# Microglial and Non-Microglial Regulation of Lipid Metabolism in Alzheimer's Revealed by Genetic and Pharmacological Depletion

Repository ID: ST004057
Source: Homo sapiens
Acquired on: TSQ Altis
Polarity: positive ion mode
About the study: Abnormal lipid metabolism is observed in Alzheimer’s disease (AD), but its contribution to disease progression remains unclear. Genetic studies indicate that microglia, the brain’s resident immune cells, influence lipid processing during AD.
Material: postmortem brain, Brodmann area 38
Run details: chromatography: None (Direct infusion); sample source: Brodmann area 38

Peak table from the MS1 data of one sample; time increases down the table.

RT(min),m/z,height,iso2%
6.28,714.8,3.0e5,-
6.28,692.0,2.8e5,-
6.28,666.4,2.5e5,-
6.28,881.4,2.4e5,-
6.28,910.8,2.2e5,-
6.28,857.0,2.2e5,-
6.28,991.5,2.2e5,-
6.29,757.4,4.8e5,-
6.29,844.4,3.5e5,-
6.29,827.9,3.0e5,-
6.29,707.1,2.6e5,-
6.29,842.0,2.6e5,-
6.29,616.9,2.5e5,-
6.29,658.7,2.4e5,-
6.29,729.8,2.4e5,-
6.29,995.1,2.3e5,-
6.29,617.7,2.3e5,-
6.29,604.3,2.3e5,-
6.31,610.7,4.4e5,-
6.31,906.6,4.1e5,-
6.31,749.3,2.7e5,-
6.31,686.8,2.5e5,-
6.31,952.5,2.5e5,-
6.31,721.1,2.3e5,-
6.32,673.4,3.3e5,-
6.32,661.5,3.1e5,-
6.32,977.1,2.9e5,-
6.32,689.1,2.6e5,-
6.32,641.4,2.6e5,-
6.32,980.6,2.5e5,-
6.32,971.5,2.4e5,-
6.32,912.5,2.4e5,-
6.32,871.4,2.3e5,-
6.32,928.2,2.3e5,-
6.32,619.0,2.3e5,-
6.32,626.7,2.2e5,-
6.33,732.2,3.6e5,-
6.33,688.2,2.7e5,-
6.33,891.6,2.7e5,-
6.33,996.9,2.5e5,-
6.33,625.9,2.4e5,-
6.33,663.2,2.4e5,-
6.33,638.5,2.3e5,-
6.33,999.1,2.3e5,-
6.33,872.4,2.2e5,-
6.33,667.6,2.1e5,-
6.35,913.9,4.4e5,-
6.35,863.1,2.8e5,-
6.35,894.3,2.6e5,-
6.35,875.8,2.3e5,-
6.35,620.5,2.2e5,-
6.35,941.8,2.2e5,-
6.36,708.6,1.1e6,-
6.36,707.6,4.9e5,-
6.36,706.6,3.2e5,-
6.36,725.8,3.1e5,-
6.36,716.1,3.0e5,-
6.36,888.9,2.6e5,-
6.36,659.8,2.5e5,-
6.36,975.9,2.3e5,-
6.36,920.4,2.2e5,-
6.36,678.7,2.2e5,-
6.37,838.9,3.9e5,-
6.37,673.1,3.6e5,-
6.37,678.2,2.5e5,-
6.37,898.2,2.5e5,-
6.37,863.6,2.3e5,-
6.37,954.9,2.2e5,-
6.37,657.2,2.1e5,-
6.39,746.6,7.1e5,-
6.39,750.4,4.1e5,-
6.39,903.7,2.9e5,-
6.39,700.1,2.8e5,-
6.39,864.9,2.5e5,-
6.39,625.2,2.4e5,-
6.40,630.1,4.2e5,-
6.40,629.4,3.4e5,-
6.40,972.5,2.6e5,-
6.40,648.5,2.5e5,-
6.40,873.9,2.4e5,-
6.40,614.7,2.4e5,-
6.40,662.2,2.4e5,-
6.40,869.1,2.3e5,-
6.40,606.7,2.2e5,-
6.41,723.9,6.7e5,-
6.41,651.2,3.6e5,-
6.41,751.3,3.4e5,-
6.41,635.2,2.9e5,-
6.41,859.3,2.3e5,-
6.41,877.9,2.2e5,-
6.41,647.1,2.1e5,-
6.43,612.3,4.3e5,-
6.43,613.4,4.1e5,-
6.43,619.4,2.8e5,-
6.43,892.0,2.8e5,-
6.43,932.2,2.7e5,-
6.43,624.6,2.7e5,-
6.43,732.1,2.6e5,-
6.43,718.4,2.5e5,-
6.43,616.5,2.4e5,-
6.43,941.2,2.4e5,-
6.43,621.6,2.3e5,-
6.43,986.2,2.2e5,-
6.44,866.6,4.0e5,-
6.44,689.5,2.9e5,-
6.44,944.8,2.8e5,-
6.44,719.8,2.8e5,-
6.44,894.6,2.7e5,-
6.44,728.2,2.6e5,-
6.44,633.9,2.5e5,-
6.44,936.7,2.5e5,-
6.44,664.4,2.4e5,-
6.44,964.4,2.3e5,-
6.44,634.8,2.2e5,-
6.44,966.0,2.2e5,-
6.44,917.3,2.1e5,-
6.45,748.6,3.9e5,-
6.45,743.9,2.9e5,-
6.45,733.1,2.8e5,-
6.45,600.8,2.7e5,-
6.45,926.4,2.7e5,-
6.45,678.4,2.7e5,-
6.45,717.3,2.5e5,-
6.45,603.8,2.4e5,-
6.45,877.0,2.3e5,-
6.45,923.7,2.3e5,-
6.45,690.3,2.3e5,-
6.45,628.5,2.2e5,-
6.47,895.6,3.8e5,-
6.47,913.7,3.5e5,-
6.47,650.6,2.8e5,-
6.47,871.9,2.6e5,-
6.47,690.0,2.5e5,-
6.47,823.1,2.4e5,-
6.47,924.8,2.4e5,-
6.47,902.5,2.2e5,-
6.48,675.3,3.4e5,-
6.48,978.1,3.1e5,-
6.48,633.3,3.1e5,-
6.48,882.7,2.5e5,-
6.48,627.0,2.5e5,-
6.48,904.9,2.3e5,-
6.48,979.8,2.3e5,-
6.49,705.5,8.6e5,-
6.49,826.2,2.9e5,-
6.49,908.6,2.7e5,-
6.49,985.4,2.5e5,-
6.51,631.5,3.9e5,-
6.51,709.3,3.2e5,-
6.52,718.0,5.2e5,-
6.52,772.3,3.8e5,-
6.52,708.2,3.0e5,-
6.52,834.3,2.8e5,-
6.52,992.3,2.2e5,-
6.53,725.9,4.3e5,-
6.53,931.8,3.2e5,-
6.53,824.8,3.1e5,-
6.53,630.1,2.5e5,-
6.53,664.7,2.5e5,-
6.53,684.8,2.4e5,-
6.53,967.3,2.2e5,-
6.55,824.0,2.9e5,-
6.55,900.8,2.7e5,-
6.55,880.6,2.6e5,-
6.55,936.9,2.3e5,-
6.55,905.4,2.2e5,-
6.55,650.9,2.2e5,-
6.56,612.9,3.4e5,-
6.56,838.8,3.2e5,-
6.56,661.9,2.7e5,-
6.56,605.9,2.6e5,-
6.56,635.6,2.5e5,-
6.56,626.4,2.4e5,-
6.56,918.3,2.3e5,-
6.57,987.3,3.3e5,-
6.57,988.7,3.0e5,-
6.57,884.0,2.8e5,-
6.57,709.7,2.7e5,-
6.57,716.5,2.6e5,-
6.57,616.0,2.5e5,-
6.57,955.3,2.3e5,-
6.57,685.8,2.3e5,-
6.59,688.5,3.2e5,-
6.59,938.2,2.5e5,-
6.59,888.5,2.4e5,-
6.59,906.9,2.2e5,-
6.59,842.0,2.2e5,-
6.60,836.7,6.2e5,-
6.60,720.6,2.9e5,-
6.60,839.4,2.9e5,-
6.60,861.4,2.4e5,-
6.60,843.4,2.3e5,-
6.61,931.4,2.8e5,-
6.61,640.3,2.5e5,-
6.61,845.3,2.5e5,-
6.63,786.8,6.7e5,-
6.63,600.4,4.7e5,-
6.63,730.0,4.5e5,-
6.63,674.7,3.6e5,-
6.63,606.6,2.7e5,-
